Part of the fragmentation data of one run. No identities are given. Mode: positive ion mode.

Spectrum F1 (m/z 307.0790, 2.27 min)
mz,intensity
262.164,6
185.085,5
184.005,6
183.142,6
178.062,5
177.090,6
167.118,7
162.087,7
153.056,6
153.039,10
152.056,100
140.102,6
136.064,95
136.019,6
135.030,16
131.035,7
119.039,9
114.034,5
112.112,6
97.067,9
97.027,14

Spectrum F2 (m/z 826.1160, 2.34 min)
mz,intensity
623.041,7
622.030,100
592.993,5
483.980,7
227.077,7
205.094,40
188.071,78
159.092,6
146.062,6

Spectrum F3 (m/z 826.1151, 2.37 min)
mz,intensity
623.049,13
622.029,100
205.098,10
189.072,7
188.069,36
146.060,6

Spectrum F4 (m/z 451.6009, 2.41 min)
mz,intensity
410.127,4
349.086,5
348.066,19
330.059,13
298.995,3
232.087,5
226.082,4
214.007,4
203.109,5
176.993,5
176.978,3
137.046,4
136.062,100
136.022,3
116.073,3
113.053,4
112.050,44
101.027,5
97.031,9

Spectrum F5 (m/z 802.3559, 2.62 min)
mz,intensity
802.357,100
786.334,9
785.334,27
784.334,8
669.313,22
569.264,12
568.272,18
478.195,14
477.191,51
460.170,18
459.181,23
455.230,13
454.229,72
443.142,8
442.156,20
343.197,16
339.199,7
327.162,7
327.131,10
326.168,42
308.161,8
243.108,23
242.150,10
235.092,11
213.085,41
185.091,16
183.151,13
86.099,14

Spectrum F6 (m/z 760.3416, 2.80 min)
mz,intensity
760.339,100
736.308,6
727.339,6
721.985,6
669.310,16
664.784,7
625.245,7
607.283,12
568.262,12
517.993,7
479.251,6
478.238,10
454.227,34
437.201,6
377.206,12
343.198,12
327.173,9
326.167,55
249.107,49
243.114,16
242.146,9
231.095,6
213.084,38
186.103,6
157.052,7
148.061,17
129.100,22
86.098,6

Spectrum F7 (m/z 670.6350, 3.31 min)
mz,intensity
498.249,10
470.197,10
387.155,11
368.186,10
347.211,11
316.112,50
258.153,10
245.072,19
244.125,17
240.137,33
230.106,10
227.061,20
226.121,18
215.140,14
213.081,11
201.089,17
187.071,12
184.108,11
183.149,12
180.116,10
143.116,15
136.078,12
132.097,11
130.054,10
129.103,100
111.094,11
102.053,16
84.084,18

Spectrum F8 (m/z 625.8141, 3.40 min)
mz,intensity
625.806,4
624.041,18
623.029,100
622.022,55
535.251,4
496.232,3
430.228,4
368.229,3
365.223,3
341.144,3
285.118,4
280.159,4
275.112,4
273.130,4
246.141,4
245.122,6
229.114,5
222.119,4
215.127,4
212.092,4
211.117,4
200.102,4
130.047,4
110.072,5

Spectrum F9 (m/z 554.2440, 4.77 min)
mz,intensity
554.244,100
551.203,4
539.308,4
538.233,5
536.241,22
520.275,8
518.222,6
504.274,5
503.305,4
502.252,15
485.247,8
484.245,39
462.266,6
414.272,4
413.268,19
397.255,5
396.249,6
395.260,11
390.167,5
359.234,6
337.249,7
328.913,4
286.119,5
229.141,5
211.150,6
159.122,8
148.004,51
139.078,5

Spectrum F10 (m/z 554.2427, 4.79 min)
mz,intensity
554.246,100
551.193,4
539.281,3
538.281,11
537.243,11
536.231,20
521.278,5
520.270,11
518.223,5
503.265,9
502.257,29
500.200,3
486.246,4
485.252,11
484.250,25
414.264,6
413.266,16
404.177,4
395.256,11
359.229,5
355.252,4
338.251,3
177.999,3
149.004,8
148.005,48
135.007,3
130.964,4
89.040,4

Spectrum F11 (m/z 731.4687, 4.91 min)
mz,intensity
708.113,5
605.375,6
490.998,5
464.253,6
399.206,8
395.204,5
378.233,26
377.228,100
377.163,6
377.112,6
376.212,14
375.205,9
359.220,13
302.213,5
255.096,5
247.112,10
223.099,5
208.071,6
173.129,5
172.120,6
137.081,5
117.091,6
110.077,9
107.051,8
101.074,6
86.101,6

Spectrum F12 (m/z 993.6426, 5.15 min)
mz,intensity
808.391,26
709.336,32
631.221,12
581.275,29
571.272,27
472.226,18
470.226,54
458.194,19
450.235,24
442.230,12
358.179,14
358.140,16
357.178,31
357.137,62
320.197,12
319.199,79
246.105,30
245.095,15
244.091,100
229.117,20
229.086,20
218.148,23
216.096,14
187.071,21
147.114,14
120.081,23
114.057,21
104.054,14

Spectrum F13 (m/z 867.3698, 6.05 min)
mz,intensity
778.161,4
726.800,5
721.355,5
584.295,5
469.899,5
455.234,6
455.170,5
454.258,5
454.170,28
453.165,100
453.090,7
437.187,11
311.253,8
296.017,5
235.105,5
226.109,5
204.086,9
186.089,5
179.057,5
169.126,5
165.094,4
160.093,5
143.115,5
135.002,8
131.082,4
129.100,7
120.086,8
110.077,4

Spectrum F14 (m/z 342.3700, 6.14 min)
mz,intensity
342.370,100
254.910,6
237.948,5
204.092,5
202.217,19
200.196,5
187.220,8
186.221,41
185.202,4
184.204,20
131.083,5
113.067,4

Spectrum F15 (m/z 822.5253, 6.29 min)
mz,intensity
544.331,3
543.322,28
542.320,100
484.247,10
483.247,37
337.269,3
146.982,11
86.098,2

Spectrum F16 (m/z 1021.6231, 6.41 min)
mz,intensity
590.320,4
567.321,3
566.321,3
545.345,10
544.336,39
543.328,7
542.317,24
522.351,4
521.341,32
520.336,100
520.225,3
507.241,3
503.321,2
502.315,3
483.252,3
184.077,11
104.109,17

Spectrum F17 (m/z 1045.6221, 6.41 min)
mz,intensity
1043.699,2
1042.689,3
1041.696,4
1041.658,4
1040.674,2
569.340,8
568.333,11
566.319,7
546.350,2
545.344,11
544.336,29
543.327,6
542.318,25
523.350,4
522.345,23
521.340,38
520.338,100
502.323,3
185.073,3
184.073,12
104.108,13

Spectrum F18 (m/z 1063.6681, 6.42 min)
mz,intensity
1063.666,35
1061.669,18
648.428,3
623.434,4
590.314,3
568.340,2
567.334,2
566.322,11
558.353,2
546.341,3
545.342,32
544.337,77
544.254,3
543.318,33
542.320,100
542.225,3
526.324,3
522.348,4
521.341,24
520.337,81
520.262,2
502.318,4
483.246,11
258.111,2
184.073,8
104.108,33

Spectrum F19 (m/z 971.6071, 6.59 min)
mz,intensity
734.142,3
520.304,3
519.323,19
518.316,67
497.334,7
496.335,100
478.319,5
184.079,6
184.053,3
104.107,10

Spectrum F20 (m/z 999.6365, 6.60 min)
mz,intensity
992.678,6
991.658,10
546.347,3
520.328,3
519.323,15
518.319,55
510.355,3
499.343,3
498.346,7
497.340,32
496.337,100
478.323,4
459.242,6
184.072,13
104.107,19

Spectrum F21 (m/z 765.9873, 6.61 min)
mz,intensity
520.317,6
519.322,29
518.320,100
496.347,3
459.248,15
184.072,2
104.108,22

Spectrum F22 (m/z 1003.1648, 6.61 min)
mz,intensity
994.689,5
993.665,9
992.675,24
991.677,30
729.342,5
548.345,6
546.347,11
521.335,4
520.326,6
519.320,21
518.321,79
497.342,54
496.334,100
496.253,4
480.305,8
478.330,6
459.257,4
185.083,4
184.068,4
104.108,17

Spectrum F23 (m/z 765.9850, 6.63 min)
mz,intensity
520.296,4
519.320,28
518.321,100
518.263,3
518.229,3
496.341,6
485.201,3
480.368,3
460.252,6
459.242,11
184.072,7
136.080,4
104.108,31
86.098,4

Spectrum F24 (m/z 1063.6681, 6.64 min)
mz,intensity
740.314,5
612.338,5
599.427,5
569.338,21
568.333,47
546.357,6
523.384,4
520.346,5
519.317,12
518.319,98
509.254,5
498.340,4
497.340,14
496.337,100
460.223,4
459.250,6
446.176,5
291.199,4
184.071,10
105.112,5
104.105,49
104.077,5

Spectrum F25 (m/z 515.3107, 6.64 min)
mz,intensity
460.250,8
459.247,100
313.274,6
146.981,11
104.108,48

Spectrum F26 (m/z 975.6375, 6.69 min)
mz,intensity
544.333,9
536.231,5
524.266,4
519.315,5
498.342,13
497.330,25
496.339,100
485.193,4
436.194,4
427.360,4
381.200,4
359.015,5
184.073,4
149.014,6
104.107,23

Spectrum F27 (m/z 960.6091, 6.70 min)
mz,intensity
482.314,5
481.311,37
480.307,100
480.198,2
463.300,5
462.296,25
419.252,4
340.290,11
339.288,40
216.061,6

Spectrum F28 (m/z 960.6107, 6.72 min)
mz,intensity
544.339,3
524.269,2
482.313,5
481.311,34
480.307,100
463.308,4
462.296,21
419.256,4
341.300,2
340.293,13
339.287,37
308.297,5
216.062,7
104.110,2

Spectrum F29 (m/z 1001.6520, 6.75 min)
mz,intensity
545.330,2
544.337,11
524.361,5
523.358,43
522.355,100
504.343,5
480.303,2
184.074,3
104.108,12

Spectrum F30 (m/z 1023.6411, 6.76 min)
mz,intensity
574.308,3
546.338,5
545.341,51
544.335,100
524.367,4
523.360,9
522.353,17
485.277,5
485.243,6
327.157,4
233.180,3
104.106,25

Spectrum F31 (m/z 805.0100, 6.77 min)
mz,intensity
546.358,2
545.333,36
545.271,4
544.335,100
523.349,2
522.354,5
518.323,2
485.260,6
480.270,2
363.289,2
341.311,2
184.070,3
104.107,22

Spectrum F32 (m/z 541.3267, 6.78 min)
mz,intensity
486.263,8
485.261,100
339.283,3
146.982,4
104.109,35
86.099,3

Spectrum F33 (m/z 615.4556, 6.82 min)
mz,intensity
559.277,4
484.196,2
463.272,3
437.205,2
419.358,3
372.210,2
341.198,4
321.162,2
320.225,20
319.222,100
302.210,3
301.211,24
286.985,3
228.032,2
198.974,2
193.043,2
184.067,2
177.126,2
121.094,2

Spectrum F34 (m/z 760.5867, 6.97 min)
mz,intensity
745.310,5
617.274,5
483.293,5
461.203,7
427.261,4
362.192,4
297.140,4
224.098,5
185.077,19
184.073,100
135.005,14
105.032,6

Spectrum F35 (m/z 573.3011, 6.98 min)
mz,intensity
512.300,9
511.279,16
389.300,6
385.292,9
354.292,6
335.080,13
314.278,17
313.271,100
261.037,8
192.976,6
184.068,13
171.175,6
155.084,6
155.011,30
146.978,11
145.049,6
143.089,6
140.074,8
123.124,6
107.092,8
104.111,19
98.984,12
89.059,7
88.042,6
86.097,11
85.103,7
83.089,10
77.043,6

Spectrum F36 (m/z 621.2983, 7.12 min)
mz,intensity
558.022,18
541.013,17
540.007,100
495.995,11
477.991,37
475.997,17
455.988,16
441.251,18
415.987,11
413.987,20
393.975,14
391.985,14
391.325,10
363.283,15
341.285,15
331.954,21
330.014,10
329.023,10
292.880,11
292.174,11
287.966,23
283.021,22
226.110,12
184.072,30
161.129,17
161.095,11
135.003,10
86.099,10

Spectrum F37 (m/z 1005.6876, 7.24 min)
mz,intensity
548.354,3
547.361,5
546.350,23
526.374,4
525.372,31
524.369,100
524.311,6
506.360,3
487.321,2
487.269,3
341.307,3
184.074,11
104.108,12

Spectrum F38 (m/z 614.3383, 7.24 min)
mz,intensity
547.346,10
546.351,46
527.188,6
489.279,9
488.278,18
487.278,100
481.223,6
465.222,13
384.340,5
341.295,20
339.287,10
327.275,7
313.149,6
272.020,5
176.993,6
144.023,6
111.115,7
105.111,10
104.108,47

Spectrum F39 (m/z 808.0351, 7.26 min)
mz,intensity
623.507,8
547.357,31
546.351,100
524.375,11
487.253,4
395.026,4
184.074,19
121.065,4
104.109,26

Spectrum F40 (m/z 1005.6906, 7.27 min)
mz,intensity
664.227,3
548.349,4
547.409,4
547.361,12
546.353,30
526.377,7
526.337,3
525.374,36
524.369,100
506.364,3
487.278,6
342.316,3
341.311,3
337.159,3
256.301,3
184.067,7
104.107,16

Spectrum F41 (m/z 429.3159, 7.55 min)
mz,intensity
429.319,100
207.135,3
179.147,5
169.026,6
165.090,37
161.141,6
137.101,5
135.076,4
119.080,4
113.001,6
98.988,5

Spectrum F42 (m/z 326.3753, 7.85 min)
mz,intensity
326.375,98
187.225,13
186.221,100
184.207,4

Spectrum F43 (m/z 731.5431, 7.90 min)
mz,intensity
729.226,4
591.518,4
507.242,7
440.235,5
438.285,4
378.274,13
377.265,100
347.156,4
339.285,4
337.160,4
271.114,4
249.013,4
185.078,6
184.072,84
125.002,4

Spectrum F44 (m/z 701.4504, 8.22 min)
mz,intensity
375.217,2
374.214,20
373.209,100
185.076,3
184.073,65

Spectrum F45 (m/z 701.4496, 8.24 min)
mz,intensity
375.221,3
374.214,20
373.208,91
184.071,100
124.999,2

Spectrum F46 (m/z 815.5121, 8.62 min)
mz,intensity
510.262,4
509.257,19
185.075,11
184.073,100

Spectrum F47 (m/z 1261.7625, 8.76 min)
mz,intensity
368.143,4
367.144,18
366.139,100
204.085,19
186.079,7

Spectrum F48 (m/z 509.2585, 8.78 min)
mz,intensity
509.257,100
507.244,10
464.226,13
463.216,60
390.269,6
341.309,6
327.222,12
295.156,7
263.087,5
257.246,6
228.000,8
227.004,27
219.101,5
196.962,6
194.123,5
186.038,5
183.042,6
171.984,5
170.980,85
170.943,6
165.059,6
161.098,6
142.942,11
124.940,16
89.061,6

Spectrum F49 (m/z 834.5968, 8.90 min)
mz,intensity
834.593,100
832.585,38
778.607,16
777.602,9
777.541,12
776.597,14
776.524,25
775.527,50
774.567,56
774.513,18
773.503,27
654.614,8
654.541,6
653.523,8
652.533,25
651.578,26
651.527,59
650.577,49
650.524,20
649.517,38
631.543,7
629.537,17
627.531,7
341.306,6
327.223,7
184.072,85
146.981,91
86.099,26

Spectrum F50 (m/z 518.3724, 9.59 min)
mz,intensity
475.316,5
474.312,5
473.320,9
473.284,4
464.344,5
453.237,4
419.267,4
418.260,5
417.253,37
363.258,6
362.192,35
361.190,100
315.005,4
306.131,7
306.091,4
305.126,33
270.981,5
249.066,5
135.005,41
98.076,4

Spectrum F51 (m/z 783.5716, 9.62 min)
mz,intensity
781.857,2
723.493,3
510.317,2
492.321,2
414.266,3
413.260,7
394.307,3
393.292,16
335.193,3
329.016,2
315.002,4
286.038,2
249.170,2
239.123,3
232.746,2
203.183,3
191.127,3
185.075,11
184.072,100
163.070,2
161.136,2
156.988,3
146.979,11
135.007,5
133.088,5
129.093,2
121.102,3
102.027,2

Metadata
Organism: Mus musculus
MS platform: maXis 4G
Treatment: vehicle
Material: ileum
Extract: methanol-water (7:3)
Dataset: Bile acids gavage experiment
Repository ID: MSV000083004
